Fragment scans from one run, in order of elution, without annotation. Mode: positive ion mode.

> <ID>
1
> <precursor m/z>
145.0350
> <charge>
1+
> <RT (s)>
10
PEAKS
mz 84.9597 intens 27
mz 97.0076 intens 7
mz 102.9703 intens 4
mz 116.9653 intens 4
mz 120.9806 intens 3
mz 121.9664 intens 15
mz 122.0192 intens 100
mz 140.0302 intens 3

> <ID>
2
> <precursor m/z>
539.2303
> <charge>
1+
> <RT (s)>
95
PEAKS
mz 107.0350 intens 5
mz 261.0934 intens 12
mz 301.1252 intens 19
mz 368.1376 intens 5
mz 539.2304 intens 100

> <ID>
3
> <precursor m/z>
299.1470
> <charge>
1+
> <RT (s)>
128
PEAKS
mz 62.9082 intens 5
mz 117.0801 intens 5
mz 158.1052 intens 6
mz 182.1168 intens 7
mz 199.0863 intens 12
mz 214.2227 intens 6
mz 281.1367 intens 13
mz 299.1435 intens 100

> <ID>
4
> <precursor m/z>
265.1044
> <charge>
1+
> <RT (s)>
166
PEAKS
mz 70.0653 intens 7
mz 83.0858 intens 5
mz 105.0701 intens 4
mz 121.0647 intens 10
mz 205.0877 intens 6
mz 265.1042 intens 100

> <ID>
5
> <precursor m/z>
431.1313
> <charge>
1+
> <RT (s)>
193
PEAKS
mz 89.0598 intens 8
mz 261.0430 intens 32
mz 431.1300 intens 100

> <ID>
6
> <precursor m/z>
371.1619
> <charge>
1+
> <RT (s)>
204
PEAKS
mz 209.0995 intens 9
mz 214.1529 intens 7
mz 371.1613 intens 100

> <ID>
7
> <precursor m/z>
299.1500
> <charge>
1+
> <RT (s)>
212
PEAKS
mz 65.9028 intens 5
mz 68.0048 intens 6
mz 81.0699 intens 5
mz 107.0492 intens 8
mz 109.1007 intens 6
mz 133.1019 intens 8
mz 148.0764 intens 7
mz 198.1262 intens 9
mz 299.1461 intens 100

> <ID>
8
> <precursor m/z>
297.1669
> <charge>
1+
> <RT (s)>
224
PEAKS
mz 56.0226 intens 5
mz 69.0704 intens 5
mz 86.0959 intens 6
mz 279.1572 intens 26
mz 297.1647 intens 100

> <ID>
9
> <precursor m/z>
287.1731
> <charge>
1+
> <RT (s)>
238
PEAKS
mz 95.0852 intens 7
mz 124.0218 intens 5
mz 145.1007 intens 7
mz 287.1721 intens 100

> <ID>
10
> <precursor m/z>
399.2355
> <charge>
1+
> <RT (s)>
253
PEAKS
mz 55.0549 intens 6
mz 60.9743 intens 6
mz 83.0857 intens 10
mz 95.0855 intens 6
mz 126.0917 intens 9
mz 149.0599 intens 11
mz 227.0554 intens 7
mz 311.1548 intens 8
mz 336.0041 intens 7
mz 347.0387 intens 8
mz 367.8551 intens 7
mz 382.1999 intens 8
mz 399.2348 intens 100

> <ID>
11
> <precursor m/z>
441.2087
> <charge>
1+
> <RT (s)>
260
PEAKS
mz 55.0546 intens 8
mz 63.0937 intens 5
mz 77.0964 intens 5
mz 83.0858 intens 11
mz 121.1371 intens 6
mz 196.8391 intens 5
mz 253.1052 intens 8
mz 441.2034 intens 100

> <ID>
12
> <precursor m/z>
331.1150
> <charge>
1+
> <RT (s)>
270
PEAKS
mz 105.9873 intens 6
mz 112.8774 intens 5
mz 206.1170 intens 8
mz 305.2475 intens 5
mz 331.1153 intens 100

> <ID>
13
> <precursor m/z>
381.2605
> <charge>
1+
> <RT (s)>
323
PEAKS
mz 95.0852 intens 4
mz 363.3049 intens 6
mz 381.2618 intens 100

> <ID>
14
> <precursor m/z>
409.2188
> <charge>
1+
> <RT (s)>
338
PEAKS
mz 57.0379 intens 5
mz 69.0702 intens 10
mz 79.0541 intens 4
mz 81.0701 intens 6
mz 95.0859 intens 6
mz 99.0796 intens 5
mz 109.1008 intens 7
mz 118.0741 intens 5
mz 119.0854 intens 6
mz 133.1009 intens 11
mz 147.0808 intens 4
mz 147.1164 intens 5
mz 165.0905 intens 5
mz 172.9934 intens 5
mz 175.1471 intens 4
mz 324.8932 intens 5
mz 396.1387 intens 5
mz 409.2167 intens 100

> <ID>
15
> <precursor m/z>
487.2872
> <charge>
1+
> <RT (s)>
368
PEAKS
mz 305.9929 intens 8
mz 487.2803 intens 100

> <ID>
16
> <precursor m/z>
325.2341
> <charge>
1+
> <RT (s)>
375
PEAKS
mz 57.0703 intens 7
mz 69.0699 intens 10
mz 73.0271 intens 6
mz 81.0700 intens 10
mz 95.0853 intens 9
mz 97.1011 intens 7
mz 107.0855 intens 10
mz 325.2363 intens 100

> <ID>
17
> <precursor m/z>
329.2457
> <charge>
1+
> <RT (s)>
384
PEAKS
mz 57.0703 intens 5
mz 60.0363 intens 5
mz 69.0702 intens 9
mz 71.0857 intens 6
mz 76.0394 intens 15
mz 81.0698 intens 8
mz 90.9578 intens 6
mz 91.8762 intens 6
mz 95.0855 intens 9
mz 107.0855 intens 6
mz 137.0598 intens 8
mz 162.8018 intens 8
mz 282.8787 intens 7
mz 329.2453 intens 100

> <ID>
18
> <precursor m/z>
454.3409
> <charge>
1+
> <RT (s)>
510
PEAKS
mz 172.0494 intens 15
mz 213.0885 intens 3
mz 305.2809 intens 11
mz 306.2848 intens 1
mz 454.3413 intens 100

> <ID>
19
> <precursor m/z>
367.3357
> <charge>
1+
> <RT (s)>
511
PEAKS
mz 67.0546 intens 7
mz 69.0699 intens 6
mz 81.0701 intens 12
mz 84.0810 intens 6
mz 93.0694 intens 7
mz 95.0856 intens 9
mz 97.1011 intens 7
mz 119.9485 intens 6
mz 133.1004 intens 7
mz 137.1310 intens 7
mz 145.1014 intens 7
mz 147.1166 intens 7
mz 151.8598 intens 7
mz 158.0246 intens 7
mz 159.1169 intens 11
mz 161.1327 intens 6
mz 180.8215 intens 6
mz 367.3364 intens 100

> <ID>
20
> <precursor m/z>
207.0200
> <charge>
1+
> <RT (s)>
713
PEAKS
mz 115.9641 intens 100
mz 116.9723 intens 5
mz 124.0869 intens 3
mz 133.9746 intens 38
mz 148.0868 intens 4
mz 156.9906 intens 3
mz 165.1134 intens 6
mz 165.9909 intens 7
mz 184.0015 intens 12

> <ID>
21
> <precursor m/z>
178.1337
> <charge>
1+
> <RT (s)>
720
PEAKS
mz 58.0655 intens 2
mz 70.9421 intens 2
mz 84.9376 intens 2
mz 88.0215 intens 2
mz 88.9524 intens 2
mz 96.9381 intens 3
mz 102.9484 intens 10
mz 118.9435 intens 2
mz 119.0492 intens 10
mz 119.9508 intens 2
mz 132.9587 intens 3
mz 136.0875 intens 2
mz 136.9636 intens 2
mz 137.9641 intens 2
mz 140.9514 intens 4
mz 142.9668 intens 3
mz 154.9747 intens 3
mz 155.9748 intens 32
mz 172.9525 intens 8
mz 178.1344 intens 100

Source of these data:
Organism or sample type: Homo sapiens
Instrument: Q Exactive
Preparation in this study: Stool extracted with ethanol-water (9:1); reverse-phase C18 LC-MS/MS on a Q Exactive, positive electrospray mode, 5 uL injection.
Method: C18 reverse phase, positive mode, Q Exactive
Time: visit 2
Material: stool
Extract: ethanol-water (9:1)
Treatment: sleep restriction/sleep loss
Project: ONR Primary - Stool
MassIVE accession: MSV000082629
